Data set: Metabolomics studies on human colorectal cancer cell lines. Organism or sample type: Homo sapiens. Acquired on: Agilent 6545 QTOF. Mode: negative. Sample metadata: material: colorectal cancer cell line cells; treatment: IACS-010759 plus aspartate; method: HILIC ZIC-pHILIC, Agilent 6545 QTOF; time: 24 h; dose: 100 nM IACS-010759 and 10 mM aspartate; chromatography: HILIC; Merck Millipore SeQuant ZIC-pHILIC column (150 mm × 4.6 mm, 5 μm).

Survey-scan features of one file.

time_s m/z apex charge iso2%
358 326.030 2.2e3 - -
361 255.106 6.2e3 - -
361 253.019 2.3e3 - -
362 60.994 4.1e3 - -
362 391.093 2.1e3 - -
363 416.111 3.4e3 - -
363 220.936 1.9e3 - -
364 344.999 2.9e3 - -
364 344.040 2.6e3 - -
364 594.988 1.9e3 - -
366 108.997 2.8e3 - -
366 195.006 2.0e3 - -
366 95.981 1.9e3 - -
368 256.090 2.4e3 - -
368 560.899 5.1e3 - -
368 544.989 2.3e3 - -
369 109.010 2.1e3 - -
369 767.537 2.0e3 - -
370 233.039 2.1e3 - -
370 98.956 2.1e3 - -
370 112.015 2.4e3 - -
370 250.975 2.4e3 - -
371 818.584 3.0e3 - -
374 418.098 3.2e3 - -
376 603.986 2.5e3 - -
377 120.053 4.0e3 - -
378 255.107 6.5e3 - -
379 394.997 4.0e3 - -
379 716.552 2.8e3 - -
381 380.999 1.9e3 - -
383 251.030 2.2e3 - -
383 819.584 1.9e3 - -
384 494.992 3.3e3 - -
385 120.053 4.1e3 - -
387 742.568 2.1e3 - -
387 293.196 2.8e3 - -
387 832.603 2.7e3 - -
387 250.975 2.6e3 - -
388 418.099 3.9e3 - -
388 138.020 2.4e3 - -
